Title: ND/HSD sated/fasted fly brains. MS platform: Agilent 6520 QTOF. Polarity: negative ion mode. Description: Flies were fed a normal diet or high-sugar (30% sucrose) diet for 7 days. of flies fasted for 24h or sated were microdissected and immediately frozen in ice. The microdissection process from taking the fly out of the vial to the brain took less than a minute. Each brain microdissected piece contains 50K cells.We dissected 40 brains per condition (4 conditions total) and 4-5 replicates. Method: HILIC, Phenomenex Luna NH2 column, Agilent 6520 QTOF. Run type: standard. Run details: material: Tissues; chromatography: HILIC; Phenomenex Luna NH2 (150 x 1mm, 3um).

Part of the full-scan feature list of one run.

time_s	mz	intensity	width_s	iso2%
112	156.949	1.4e3	22	-
112	325.022	1.4e3	12	-
112	176.982	1.3e3	28	-
112	285.097	1.2e3	12	-
112	193.054	1.2e3	9	-
112	253.024	1.0e3	11	-
112	254.956	6.0e2	21	-
113	254.960	7.8e2	24	-
113	397.352	7.0e2	10	-
113	621.321	6.8e2	23	-
114	1030.012	8.4e2	61	-
115	233.924	1.7e3	17	-
115	210.923	1.4e3	20	-
116	599.527	1.8e3	30	-
116	563.554	8.3e2	5	-
117	234.921	1.4e3	12	-
117	204.911	7.7e2	34	-
117	287.909	7.4e2	10	-
117	275.105	6.5e2	15	-
118	173.955	1.7e3	16	-
118	403.316	9.5e2	28	-
118	627.555	9.0e2	27	-
118	199.168	6.9e2	15	-
119	141.017	1.4e3	34	-
119	249.030	1.1e3	12	-
121	571.497	1.1e3	25	-
121	188.937	7.7e2	17	-
122	176.927	8.0e2	11	-
122	411.111	6.2e2	9	-
123	247.045	1.2e3	7	-
123	623.571	1.2e3	23	-
123	122.968	8.3e2	26	-
124	288.905	1.0e3	7	-
125	205.157	9.9e2	8	-
125	372.303	7.1e2	23	-
126	210.919	1.3e3	18	-
126	156.951	1.0e3	8	-
126	624.577	6.5e2	20	-
126	177.039	6.3e2	7	-
127	601.527	8.8e2	23	-
127	398.339	6.1e2	8	-
128	193.042	1.3e3	12	-
128	397.348	8.1e2	16	-
129	428.345	1.2e3	20	-
130	311.082	8.8e2	8	-
130	967.993	6.2e2	22	-
131	563.553	1.4e3	25	-
131	287.055	1.2e3	20	-
131	535.519	8.1e2	28	-
132	368.329	8.9e2	14	-
132	362.288	8.5e2	26	-
132	352.321	8.1e2	28	-
132	348.326	7.5e2	20	-
132	243.178	6.4e2	27	-
132	239.062	6.1e2	6	-
133	267.109	1.6e3	30	-
133	375.128	1.2e3	21	-
133	334.310	1.1e3	21	-
133	585.341	1.1e3	25	-
133	591.582	8.8e2	22	-
134	350.305	1.1e3	14	-
134	357.336	1.0e3	17	-
134	253.036	9.4e2	18	-
134	270.881	7.2e2	15	-
134	176.985	6.6e2	12	-
135	364.362	6.8e2	12	-
135	225.068	6.5e2	24	-
136	193.038	1.4e3	14	-
136	211.048	8.6e2	38	-
136	209.066	6.7e2	22	-
137	208.940	9.5e2	8	-
137	269.037	8.7e2	12	-
137	245.046	8.5e2	19	-
138	150.986	1.1e3	37	-
138	281.125	6.4e2	8	-
138	135.048	6.4e2	12	-
138	251.113	6.4e2	16	-
139	364.356	8.6e2	10	-
140	386.815	6.6e2	29	-
141	121.037	1.0e3	7	-
141	223.026	6.5e2	35	-
142	223.077	6.3e2	13	-
144	227.200	8.7e2	16	-
145	254.091	7.8e2	11	-
146	258.920	1.6e3	9	-
146	270.880	1.4e3	15	-
146	98.952	1.1e3	9	-
146	247.047	9.3e2	6	-
147	123.012	1.7e3	21	-
147	176.928	1.3e3	15	-
147	261.059	1.1e3	9	-
147	137.936	1.0e3	13	-
147	332.883	9.4e2	4	-
147	356.847	7.7e2	7	-
147	969.004	6.7e2	7	-
147	246.936	6.2e2	10	-
148	314.872	1.3e3	5	-
148	208.072	9.9e2	6	-
148	187.973	7.9e2	7	-
148	116.999	7.6e2	11	-
148	198.953	7.2e2	19	-
148	254.956	6.7e2	8	-
148	412.826	6.5e2	5	-
149	129.091	7.6e2	25	-
149	1016.986	7.2e2	13	-
149	188.967	7.0e2	8	-
149	371.866	6.7e2	8	-
149	807.989	6.6e2	36	-
149	1034.992	6.2e2	18	-
150	173.075	1.3e3	16	-
150	199.167	9.6e2	11	-
150	392.844	7.4e2	10	-
151	283.264	1.5e3	100	-
151	374.845	1.2e3	8	-
151	358.878	1.1e3	15	-
151	177.041	9.2e2	18	-
151	134.973	7.9e2	28	-
151	135.047	6.7e2	10	-
152	727.993	1.6e3	14	-
152	855.978	1.1e3	16	-
152	1031.981	1.1e3	19	-
152	581.958	1.0e3	14	-
152	1042.038	8.0e2	34	-
152	269.037	7.3e2	11	-
152	1036.072	6.5e2	15	-
152	1010.024	6.2e2	18	-
153	120.039	1.4e3	20	-
153	171.138	1.3e3	30	-
153	691.975	1.3e3	20	-
153	115.076	1.1e3	25	-
153	285.047	1.1e3	15	-
153	866.002	6.7e2	21	-
153	827.983	6.7e2	16	-
154	152.933	1.8e3	8	-
154	354.854	8.9e2	16	-
154	212.910	7.7e2	26	-
154	335.903	7.3e2	9	-
154	311.070	7.3e2	12	-
155	261.062	9.5e2	11	-
155	397.111	8.2e2	9	-
156	940.001	1.3e3	14	-
156	413.108	1.2e3	7	-
156	968.996	1.1e3	14	-
156	161.029	9.9e2	16	-
157	241.072	1.9e3	27	-
157	143.107	1.5e3	29	-
157	158.129	6.3e2	11	-
158	362.290	1.2e3	6	-
159	121.036	1.4e3	13	-
162	210.915	1.2e3	27	-
162	141.017	1.1e3	22	-
162	114.925	8.1e2	13	-
166	253.088	6.3e2	8	-
167	409.091	1.5e3	10	-
168	121.033	7.4e2	13	-
168	261.059	6.0e2	8	-
169	212.072	6.8e2	11	-
170	150.934	9.7e2	37	-
171	152.930	8.3e2	8	-
171	156.948	7.9e2	15	-
174	176.983	8.6e2	13	-
176	958.981	7.7e2	11	-
177	141.015	1.2e3	28	-
178	412.112	1.4e3	16	-
179	435.150	1.8e3	22	-
180	377.143	9.3e2	19	-
182	121.029	8.7e2	11	-
182	240.066	6.3e2	10	-
183	336.323	7.9e2	9	-
183	388.815	6.0e2	36	-
185	177.038	7.1e2	31	-
186	235.178	9.1e2	27	-
188	210.919	1.6e3	59	-
188	286.910	9.7e2	18	-
188	156.947	9.6e2	10	-
188	134.972	6.4e2	58	-
191	194.938	1.5e3	69	-
192	270.880	1.0e3	82	-
193	193.051	1.1e3	8	-
194	135.970	6.6e2	31	-
194	227.200	6.1e2	74	-
195	209.069	1.5e3	5	-
198	138.941	7.1e2	42	-
198	177.043	6.8e2	7	-
199	176.982	1.1e3	25	-
200	235.180	6.7e2	33	-
201	152.932	6.7e2	15	-
201	285.048	6.1e2	10	-
202	292.890	6.4e2	34	-
203	286.911	9.0e2	6	-
204	174.955	1.2e3	46	-
211	254.959	6.0e2	39	-
212	1042.046	6.2e2	42	-
213	192.904	8.2e2	34	-
217	392.019	1.2e3	24	-
217	191.057	9.7e2	24	-
218	258.919	1.2e3	17	-
218	691.982	6.8e2	10	-
220	468.995	7.1e2	35	-
221	254.905	6.7e2	18	-
222	120.038	1.1e3	29	-
223	958.970	7.2e2	63	-
225	191.055	9.1e2	7	-
228	272.061	7.4e2	36	-
229	1030.018	9.1e2	12	-
230	285.048	7.1e2	11	-
232	984.007	9.9e2	12	-
232	351.221	7.8e2	13	-
234	321.210	1.0e3	15	-
234	381.229	8.8e2	10	-
235	293.178	1.2e3	7	-
235	337.206	1.0e3	9	-
236	292.889	7.2e2	10	-
238	307.195	1.3e3	13	-
238	210.916	9.7e2	13	-
240	249.036	9.0e2	9	-
241	285.042	7.2e2	11	-
241	609.081	7.1e2	20	-
243	176.982	1.0e3	15	-
245	250.145	8.7e2	12	-
246	468.997	6.5e2	20	-
248	208.934	1.6e3	11	-
248	113.024	1.2e3	14	-
248	155.946	1.0e3	63	-
248	143.034	9.2e2	11	-
248	349.019	8.7e2	11	-
248	135.971	7.3e2	12	-
248	270.878	7.1e2	7	-
248	323.189	6.9e2	14	-
248	208.071	1.3e3	79	-
248	191.055	1.1e3	30	-
248	210.919	1.0e3	14	-
248	177.038	9.6e2	16	-
248	309.174	9.6e2	9	-
248	431.210	9.5e2	10	-
248	195.049	8.5e2	63	-
248	349.016	7.7e2	26	-
248	285.048	7.6e2	30	-
248	205.158	7.5e2	14	-
248	131.035	7.3e2	7	-
248	353.203	6.8e2	10	-
248	315.041	6.6e2	20	-
248	192.900	6.6e2	9	-
248	609.072	6.5e2	8	-
250	141.016	1.4e3	61	-
250	174.954	1.3e3	35	-
250	272.062	1.2e3	12	-
250	270.882	1.1e3	9	-
250	1030.009	9.5e2	29	-
250	691.973	9.4e2	33	-
250	443.138	9.3e2	39	-
250	336.899	8.2e2	23	-
250	958.971	7.1e2	113	-
250	194.941	1.2e3	19	-
250	279.164	1.2e3	14	-
250	71.014	1.0e3	39	-
250	393.016	9.2e2	78	-
250	314.043	9.2e2	44	-
250	150.937	8.8e2	5	-
250	315.046	7.8e2	10	-
250	349.209	7.7e2	8	-
251	390.021	1.4e3	58	-
251	149.045	8.6e2	36	-
251	121.030	7.6e2	15	-
251	253.085	7.0e2	11	-
251	397.225	6.1e2	10	-
252	475.234	8.4e2	8	-
253	339.200	1.5e3	18	-
256	653.300	1.3e3	18	-
256	475.227	9.6e2	16	-
256	367.357	7.5e2	21	-
257	381.371	6.1e2	13	-
258	131.034	7.0e2	26	-
262	176.986	7.1e2	7	-
262	266.150	6.8e2	21	-
262	205.159	6.1e2	11	-
263	336.899	7.2e2	11	-
263	535.255	6.9e2	19	-
264	880.022	1.7e3	80	-
265	198.066	1.2e3	22	-
265	1030.018	7.5e2	13	-
266	241.212	1.0e3	20	-
266	326.187	7.8e2	17	-
267	210.923	8.2e2	9	-
267	505.133	6.1e2	17	-
268	176.982	8.2e2	9	-
271	171.138	1.1e3	21	-
271	156.947	8.7e2	19	-
271	339.326	8.6e2	23	-
271	212.074	6.8e2	33	-
272	194.941	1.1e3	13	-
272	227.203	6.6e2	19	-
273	521.242	9.3e2	16	-
274	390.020	1.5e3	36	-
274	186.970	6.6e2	8	-
276	118.980	6.5e2	7	-
278	233.046	8.1e2	7	-
279	174.958	9.7e2	18	-
279	233.925	6.5e2	9	-
279	337.314	6.1e2	12	-
280	297.153	1.8e3	19	-
280	443.138	8.6e2	27	-
282	292.895	8.5e2	6	-
283	193.053	1.1e3	136	-
285	235.180	7.6e2	52	-
286	253.021	6.1e2	10	-
287	249.035	8.1e2	19	-
288	468.994	9.8e2	31	-
288	150.935	6.4e2	20	-
288	134.971	6.3e2	12	-
289	171.138	1.1e3	26	-
289	248.043	1.1e3	14	-
289	98.952	7.3e2	35	-
290	156.947	1.1e3	9	-
290	234.924	6.2e2	15	-
292	270.880	1.1e3	33	-
292	314.041	7.1e2	20	-
292	271.083	6.3e2	12	-
293	392.019	1.3e3	67	-
294	245.184	6.8e2	12	-
295	205.158	6.2e2	15	-
296	177.040	1.1e3	16	-
296	233.046	8.5e2	8	-
296	254.902	6.7e2	9	-
297	186.973	6.5e2	7	-
298	176.983	1.0e3	39	-
298	1015.986	7.2e2	32	-
300	210.925	1.5e3	12	-
301	297.278	6.4e2	18	-
302	192.903	9.3e2	49	-
303	292.891	1.1e3	23	-
303	288.907	7.4e2	23	-
303	254.903	7.0e2	36	-
303	94.981	6.7e2	24	-
304	156.948	9.6e2	19	-
304	176.928	8.6e2	5	-
304	312.045	7.6e2	13	-
307	392.017	8.4e2	20	-
307	233.048	7.5e2	10	-
309	1030.011	1.0e3	52	-
309	1031.979	6.6e2	37	-
310	252.099	8.4e2	8	-
312	285.097	1.6e3	11	-
313	1015.989	7.6e2	22	-
313	134.972	6.5e2	18	-
313	253.020	6.2e2	15	-
314	281.248	1.2e3	33	-
314	252.096	7.7e2	8	-
315	234.922	7.1e2	47	-
317	252.099	9.6e2	12	-
318	246.050	1.0e3	4	-
318	114.926	6.8e2	20	-
319	417.070	7.6e2	11	-
320	285.047	7.1e2	7	-
320	435.085	6.8e2	22	-
320	150.934	6.2e2	20	-
321	255.376	6.9e2	9	-
322	233.923	8.5e2	35	-
322	310.901	6.7e2	31	-
323	174.955	1.2e3	74	-
323	246.045	1.0e3	6	-
323	249.036	9.3e2	6	-
323	115.076	8.0e2	13	-
323	138.940	7.4e2	46	-
323	261.053	6.2e2	18	-
324	288.909	1.0e3	24	-
324	192.904	9.3e2	8	-
327	134.974	7.3e2	20	-
327	285.043	7.1e2	12	-
328	210.926	1.7e3	22	-
328	246.047	7.3e2	23	-
329	351.220	1.6e3	26	-
329	261.056	7.7e2	50	-
333	292.890	1.1e3	35	-
334	1015.977	7.5e2	11	-
336	233.043	1.0e3	38	-
341	177.042	8.8e2	15	-
346	313.042	7.8e2	14	-
347	288.910	9.7e2	20	-
347	727.993	6.7e2	22	-
349	297.242	7.1e2	38	-
350	292.892	1.0e3	9	-
350	138.941	6.1e2	26	-
354	691.975	1.5e3	6	-
354	983.998	1.1e3	35	-
358	234.925	7.6e2	7	-
359	156.948	1.2e3	22	-
359	138.939	9.7e2	19	-
359	265.148	7.9e2	28	-
359	330.913	6.5e2	14	-
360	288.906	1.1e3	14	-
360	314.220	9.4e2	11	-
360	335.901	6.0e2	33	-
361	193.054	1.1e3	25	-
361	417.072	7.2e2	10	-
361	358.878	6.6e2	70	-
361	121.029	6.5e2	73	-
363	205.158	9.6e2	9	-
363	261.060	7.0e2	27	-
364	234.921	8.9e2	7	-
